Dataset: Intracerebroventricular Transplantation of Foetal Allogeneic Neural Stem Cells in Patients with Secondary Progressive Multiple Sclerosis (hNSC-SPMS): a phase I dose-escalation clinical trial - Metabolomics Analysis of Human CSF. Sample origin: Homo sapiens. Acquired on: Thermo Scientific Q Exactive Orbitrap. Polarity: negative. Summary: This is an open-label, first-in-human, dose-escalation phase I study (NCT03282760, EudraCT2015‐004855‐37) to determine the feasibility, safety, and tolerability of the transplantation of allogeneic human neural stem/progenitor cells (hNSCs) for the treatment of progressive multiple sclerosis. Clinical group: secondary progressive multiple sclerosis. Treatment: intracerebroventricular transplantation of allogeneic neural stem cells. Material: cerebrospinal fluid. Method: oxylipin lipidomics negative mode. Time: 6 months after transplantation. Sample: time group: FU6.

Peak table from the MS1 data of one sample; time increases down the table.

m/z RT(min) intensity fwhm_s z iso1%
121.028 2.15 1.1e5 180 - -
254.937 2.15 6.4e4 4 - -
301.932 2.15 4.8e4 5 - -
255.124 2.15 3.0e4 27 - -
313.130 2.15 2.5e4 18 - -
272.974 2.15 2.1e4 4 - -
220.976 2.16 9.5e4 4 - -
247.963 2.16 7.4e4 5 - -
419.978 2.16 6.0e4 4 1 32
407.984 2.16 4.7e4 4 - -
304.933 2.16 4.0e4 4 - -
309.932 2.16 3.7e4 3 - -
225.113 2.16 3.6e4 22 - -
306.931 2.16 3.1e4 4 - -
271.119 2.16 3.1e4 33 - -
326.926 2.16 2.9e4 3 - -
286.970 2.16 2.8e4 89 - -
197.082 2.16 2.5e4 38 - -
263.009 2.16 2.4e4 41 - -
324.925 2.16 2.2e4 3 - -
212.045 2.16 2.2e4 2 - -
301.006 2.16 2.0e4 2 - -
441.959 2.16 2.0e4 2 - -
345.156 2.16 2.0e4 8 - -
264.966 2.17 2.8e5 4 - -
255.011 2.17 2.4e5 4 - -
211.046 2.17 2.2e5 4 - -
431.961 2.17 1.4e5 4 1 20
382.005 2.17 1.1e5 3 1 22
310.931 2.17 9.3e4 4 - -
451.988 2.17 9.3e4 3 1 25
143.070 2.17 8.6e4 149 - -
253.015 2.17 7.2e4 4 - -
227.092 2.17 6.9e4 9 - -
267.964 2.17 6.9e4 4 - -
355.047 2.17 5.8e4 3 - -
227.016 2.17 5.6e4 4 - -
223.974 2.17 5.4e4 4 - -
375.053 2.17 5.1e4 3 - -
307.932 2.17 4.4e4 4 - -
278.994 2.17 4.2e4 4 - -
265.966 2.17 3.9e4 4 - -
499.950 2.17 2.8e4 5 - -
315.145 2.17 2.7e4 20 - -
229.011 2.17 2.5e4 4 - -
496.014 2.17 2.5e4 3 - -
327.145 2.17 2.3e4 11 - -
381.026 2.17 2.3e4 4 - -
305.969 2.17 2.2e4 3 - -
315.920 2.17 2.1e4 4 - -
315.929 2.17 2.0e4 4 - -
281.010 2.17 1.5e5 4 - -
166.043 2.17 1.1e5 98 1 14
307.948 2.17 9.7e4 5 - -
308.930 2.17 5.4e4 4 - -
168.102 2.17 4.6e4 144 - -
183.102 2.17 3.7e4 29 - -
511.117 2.17 3.4e4 143 - -
279.031 2.17 3.0e4 6 - -
322.000 2.17 2.8e4 7 - -
312.934 2.17 2.8e4 3 - -
349.917 2.17 2.5e4 5 - -
149.060 2.17 2.3e4 24 - -
307.984 2.18 1.1e5 6 - -
243.124 2.18 7.8e4 11 - -
299.150 2.18 3.0e4 27 - -
445.172 2.18 2.8e4 3 - -
125.096 2.18 2.8e4 18 - -
335.889 2.18 2.7e4 6 - -
256.933 2.18 2.0e4 3 - -
113.060 2.18 2.0e4 8 - -
355.987 2.19 7.4e4 6 1 23
118.926 2.19 7.0e4 6 - -
541.266 2.19 5.4e4 3 - -
289.906 2.19 3.9e4 5 - -
307.968 2.19 3.7e4 5 - -
291.903 2.19 2.9e4 5 - -
143.034 2.19 2.1e4 69 - -
299.935 2.19 1.3e5 6 - -
241.108 2.19 4.5e4 46 - -
359.946 2.20 4.6e4 6 - -
422.071 2.21 3.9e4 2 - -
348.033 2.21 3.2e4 2 - -
224.012 2.22 4.7e4 2 - -
185.100 2.22 2.6e4 2 - -
327.975 2.22 2.5e4 3 - -
167.107 2.22 2.0e4 5 - -
118.926 2.23 6.7e4 3 - -
213.113 2.23 4.8e4 35 - -
211.097 2.23 4.3e4 16 - -
138.019 2.24 7.1e4 5 - -
214.144 2.25 7.7e4 3 - -
245.947 2.25 3.6e4 71 - -
539.250 2.25 3.5e4 3 - -
385.187 2.25 2.1e4 7 - -
311.150 2.25 2.0e4 11 - -
257.103 2.25 4.9e4 21 - -
187.097 2.26 2.3e5 15 1 12
277.016 2.26 2.3e5 3 - -
535.997 2.26 2.3e5 2 1 41
242.038 2.26 2.1e5 3 - -
339.956 2.26 1.9e5 3 - -
226.006 2.26 1.8e5 3 - -
329.927 2.26 1.7e5 3 - -
287.045 2.26 1.6e5 3 - -
222.679 2.26 1.5e5 1 - -
243.036 2.26 1.5e5 3 - -
227.004 2.26 1.3e5 3 - -
343.962 2.26 1.0e5 3 - -
279.013 2.26 9.1e4 3 - -
485.978 2.26 8.2e4 3 1 29
291.016 2.26 8.0e4 2 - -
331.924 2.26 7.9e4 3 - -
296.959 2.26 7.3e4 3 - -
311.003 2.26 6.5e4 3 - -
309.014 2.26 5.2e4 2 - -
285.003 2.26 4.9e4 3 - -
459.999 2.26 4.5e4 3 - -
365.904 2.26 4.5e4 3 - -
333.933 2.26 4.3e4 2 - -
331.009 2.26 3.9e4 2 - -
344.961 2.26 3.5e4 2 - -
171.019 2.26 3.5e4 147 - -
298.954 2.26 3.4e4 2 - -
364.946 2.26 3.2e4 2 - -
283.086 2.26 3.2e4 2 - -
324.992 2.26 3.0e4 2 - -
367.901 2.26 3.0e4 3 - -
342.964 2.26 2.9e4 3 - -
389.939 2.26 2.8e4 2 - -
323.962 2.26 2.8e4 2 - -
168.989 2.26 2.7e4 20 - -
269.140 2.26 2.6e4 27 - -
330.926 2.26 2.4e4 2 - -
340.955 2.26 2.0e4 1 - -
223.376 2.26 1.6e5 3 - -
340.964 2.26 6.7e4 2 - -
209.079 2.26 4.9e4 13 - -
446.085 2.26 4.5e4 97 - -
297.956 2.26 3.6e4 2 - -
331.071 2.26 3.3e4 1 - -
507.959 2.26 3.1e4 2 - -
273.135 2.26 3.0e4 70 - -
335.961 2.26 2.8e4 7 - -
371.171 2.26 2.2e4 14 - -
239.445 2.26 2.0e4 3 - -
145.086 2.27 6.3e4 79 - -
500.090 2.27 4.1e4 87 - -
572.112 2.27 2.8e4 89 - -
171.946 2.27 2.3e4 64 - -
210.950 2.27 2.1e4 67 - -
234.911 2.27 2.1e4 14 - -
329.161 2.28 2.8e4 25 - -
283.119 2.28 2.5e4 23 - -
235.918 2.28 2.2e4 30 - -
179.935 2.28 2.1e4 13 - -
289.073 2.28 2.1e4 2 - -
375.166 2.28 2.1e4 2 - -
207.931 2.29 4.1e4 64 - -
153.091 2.30 3.8e4 15 - -
236.912 2.30 2.4e4 71 - -
283.155 2.31 2.3e4 14 - -
171.102 2.31 2.2e5 25 1 10
235.944 2.31 6.9e4 55 - -
239.090 2.31 3.1e4 16 - -
204.966 2.31 2.3e4 99 - -
229.069 2.31 2.1e4 41 - -
150.988 2.32 8.7e4 3 - -
118.926 2.32 7.2e4 5 - -
506.037 2.32 6.9e4 3 1 27
259.083 2.32 5.7e4 5 - -
363.024 2.32 4.6e4 3 - -
323.054 2.32 4.4e4 3 - -
487.183 2.32 4.1e4 2 - -
390.077 2.32 3.9e4 146 - -
329.074 2.32 3.8e4 3 - -
351.068 2.32 2.7e4 2 - -
480.058 2.32 2.5e4 2 - -
297.075 2.33 2.8e5 3 1 9
364.022 2.33 1.1e5 3 - -
406.021 2.33 7.8e4 3 - -
361.023 2.33 6.8e4 3 - -
405.192 2.33 5.8e4 2 - -
576.116 2.33 5.4e4 2 - -
351.130 2.33 5.1e4 3 - -
341.065 2.33 4.9e4 3 - -
385.963 2.33 4.2e4 3 - -
243.088 2.33 3.0e4 4 - -
395.992 2.33 2.9e4 3 - -
387.961 2.33 2.8e4 3 - -
305.088 2.33 2.7e4 5 - -
432.009 2.33 2.7e4 3 - -
302.005 2.33 2.7e4 4 - -
315.084 2.33 2.6e4 3 - -
279.109 2.33 2.5e4 2 - -
365.019 2.33 2.4e4 2 - -
404.042 2.33 2.1e4 3 - -
431.011 2.33 2.1e4 2 - -
353.993 2.33 2.1e4 2 - -
377.067 2.33 2.0e4 3 - -
301.006 2.33 1.3e5 4 - -
199.022 2.33 2.4e4 53 - -
552.149 2.33 2.3e4 53 - -
300.025 2.34 9.6e4 3 - -
301.023 2.34 6.1e4 3 - -
303.145 2.34 4.3e4 3 - -
255.197 2.34 3.8e4 143 - -
645.131 2.34 3.2e4 88 1 56
353.014 2.34 3.1e4 3 - -
282.995 2.34 2.9e4 5 - -
261.539 2.34 2.7e4 3 - -
292.995 2.34 2.4e4 2 - -
245.139 2.35 3.2e4 18 - -
225.915 2.36 2.3e4 46 - -
322.050 2.36 2.3e4 2 - -
407.208 2.37 1.5e5 2 1 22
257.140 2.37 5.8e4 21 - -
180.923 2.37 2.5e4 81 - -
331.192 2.37 2.4e4 2 - -
239.446 2.38 2.1e4 3 - -
164.930 2.39 2.1e4 61 - -
411.158 2.40 1.9e5 4 1 24
216.124 2.40 3.4e4 146 - -
428.093 2.40 2.4e4 5 - -
333.963 2.41 2.4e4 41 - -
465.213 2.41 2.2e4 6 - -
647.129 2.41 2.2e4 78 - -
507.959 2.42 2.2e4 2 - -
535.997 2.42 3.2e5 2 1 36
242.038 2.42 1.7e5 3 - -
243.036 2.42 1.3e5 3 - -
343.962 2.42 1.1e5 3 - -
365.904 2.42 1.0e5 3 1 20
385.962 2.42 9.8e4 3 - -
340.964 2.42 9.0e4 2 - -
222.679 2.42 6.8e4 4 - -
309.014 2.42 6.1e4 3 - -
279.013 2.42 5.4e4 3 - -
658.158 2.42 4.3e4 110 - -
383.982 2.42 3.6e4 3 - -
342.964 2.42 3.4e4 2 - -
459.999 2.42 3.0e4 2 - -
333.933 2.42 3.0e4 2 - -
756.074 2.42 2.5e4 2 1 70
411.949 2.42 2.5e4 2 - -
355.028 2.42 2.2e4 2 - -
313.166 2.42 2.2e4 28 - -
226.006 2.43 2.2e5 3 1 9
291.016 2.43 1.6e5 3 - -
223.376 2.43 1.6e5 2 - -
227.004 2.43 1.6e5 2 - -
277.016 2.43 1.1e5 3 - -
357.008 2.43 1.0e5 2 1 14
331.009 2.43 9.7e4 3 - -
375.933 2.43 9.3e4 3 1 19
287.045 2.43 8.9e4 2 - -
222.684 2.43 8.2e4 2 - -
235.926 2.43 6.9e4 65 - -
485.978 2.43 6.5e4 3 - -
118.926 2.43 6.3e4 5 - -
145.930 2.43 4.3e4 21 - -
283.086 2.43 4.1e4 2 - -
573.109 2.43 3.4e4 96 - -
344.960 2.43 3.1e4 3 - -
330.935 2.43 2.7e4 2 - -
329.927 2.43 2.4e4 3 - -
278.140 2.43 2.3e4 3 - -
292.016 2.43 2.1e4 1 - -
300.025 2.43 1.5e5 3 - -
185.118 2.43 1.1e5 116 - -
301.023 2.43 1.0e5 3 - -
353.014 2.43 3.4e4 2 - -
567.088 2.43 2.3e4 89 - -
501.087 2.43 2.0e4 78 - -
367.014 2.44 2.5e4 1 - -
322.051 2.45 2.1e4 4 - -
270.079 2.45 2.0e5 2 1 17
327.974 2.45 3.4e4 4 - -
236.096 2.46 2.8e4 3 - -
201.113 2.47 1.5e5 9 1 11
223.094 2.47 2.4e4 9 - -
224.032 2.48 7.5e4 2 - -
282.995 2.48 2.8e4 8 - -
303.003 2.48 2.0e4 2 - -
301.006 2.49 1.5e5 3 - -
285.090 2.49 3.8e4 2 - -
302.005 2.49 3.1e4 2 - -
271.119 2.49 4.0e4 5 - -
228.160 2.50 9.6e4 3 - -
166.923 2.50 3.6e4 97 - -
375.025 2.50 2.8e4 4 - -
159.102 2.51 9.5e4 5 - -
239.129 2.51 2.1e4 28 - -
125.872 2.51 2.1e4 27 - -
227.129 2.53 4.5e4 60 - -
353.014 2.53 2.6e4 2 - -
367.014 2.53 2.1e4 2 - -
300.026 2.53 1.1e5 3 - -
301.023 2.53 8.6e4 3 - -
159.893 2.53 6.8e4 148 - -
187.133 2.53 5.6e4 34 - -
127.039 2.53 3.0e4 7 - -
195.102 2.53 2.8e4 3 - -
339.920 2.53 2.8e4 70 - -
357.924 2.55 2.8e4 65 - -
303.989 2.56 1.1e5 71 1 10
232.988 2.56 2.2e4 71 - -
222.679 2.57 2.2e4 7 - -
237.044 2.57 3.1e4 4 - -
359.150 2.57 2.1e4 5 - -
152.978 2.58 5.0e4 70 - -
417.213 2.58 4.2e4 6 - -
253.955 2.58 4.2e4 64 - -
411.239 2.60 5.7e4 3 - -
287.150 2.60 2.2e4 10 - -
487.255 2.62 5.5e4 5 1 27
267.929 2.62 2.7e4 71 - -
118.926 2.62 5.5e4 5 - -
152.034 2.62 2.2e4 20 - -
178.977 2.63 9.6e4 72 - -
226.997 2.63 3.1e4 72 - -
139.907 2.63 2.0e4 42 - -
367.159 2.64 7.6e4 3 - -
239.446 2.64 2.0e4 3 - -
271.155 2.64 5.6e4 7 - -
127.039 2.64 2.7e4 3 - -
340.964 2.65 2.8e4 2 - -
485.978 2.65 2.2e4 2 - -
200.858 2.65 2.2e4 66 - -
287.045 2.66 3.1e5 2 - -
242.038 2.66 2.5e5 2 1 10
211.046 2.66 2.2e5 2 - -
243.036 2.66 1.9e5 2 - -
168.999 2.66 1.2e5 2 - -
151.987 2.66 6.5e4 2 - -
385.962 2.66 4.6e4 2 - -
288.043 2.66 4.4e4 2 - -
277.016 2.66 4.2e4 3 - -
152.985 2.66 4.1e4 2 - -
343.962 2.66 3.8e4 3 - -
152.967 2.66 3.7e4 2 - -
289.041 2.66 3.3e4 2 - -
239.903 2.66 3.0e4 69 - -
213.025 2.66 2.2e4 3 - -
365.904 2.66 2.2e4 2 - -
371.190 2.66 5.8e4 3 - -
175.959 2.66 3.3e4 129 - -
206.972 2.66 3.2e4 69 - -
241.144 2.68 4.6e4 12 - -
215.128 2.69 1.2e5 10 1 13
197.118 2.69 2.2e4 78 - -
223.375 2.70 2.3e4 5 - -
127.039 2.70 2.5e4 9 - -
355.176 2.70 2.2e4 2 - -
222.679 2.70 2.2e4 2 - -
118.926 2.73 6.0e4 4 - -
339.182 2.73 2.0e4 3 - -
179.071 2.74 2.6e4 88 - -
369.174 2.75 2.4e4 3 - -
237.111 2.76 2.0e4 7 - -
431.229 2.77 1.0e5 6 1 26
245.083 2.77 4.1e4 2 - -
115.919 2.77 3.2e5 91 - -
249.978 2.77 2.0e5 69 - -
118.926 2.77 5.6e4 5 - -
353.118 2.77 2.3e4 4 - -
453.211 2.77 2.2e4 6 - -
166.050 2.78 2.5e4 15 - -
310.164 2.81 8.7e4 3 - -
237.044 2.81 3.6e4 3 - -
264.158 2.81 3.2e4 3 - -
130.983 2.82 4.0e4 147 - -
226.987 2.83 9.9e4 3 - -
223.375 2.83 2.3e4 2 - -
221.983 2.83 2.1e4 63 - -
222.679 2.83 2.0e4 2 - -
301.023 2.85 1.4e5 2 - -
345.032 2.85 5.7e4 2 - -
367.014 2.85 5.6e4 2 - -
353.014 2.85 5.1e4 2 - -
355.011 2.85 2.2e4 2 - -
226.007 2.85 2.0e4 3 - -
300.026 2.86 1.7e5 2 - -
118.926 2.90 5.4e4 4 - -
251.096 2.90 3.3e4 7 - -
223.376 2.90 2.4e4 5 - -
127.039 2.90 2.4e4 4 - -
369.174 2.91 6.2e4 3 - -
239.949 2.92 2.0e4 66 - -
178.948 2.94 2.2e4 87 - -
221.082 2.95 1.9e5 4 - -
118.926 2.95 5.4e4 2 - -
304.040 2.98 4.3e4 4 - -
273.171 2.99 6.5e4 12 - -
269.140 2.99 2.2e4 5 - -
160.892 2.99 7.1e4 148 - -
281.137 2.99 4.1e4 7 - -
173.117 3.00 8.8e4 30 - -
377.004 3.01 2.8e4 3 - -
304.965 3.02 2.6e4 3 - -
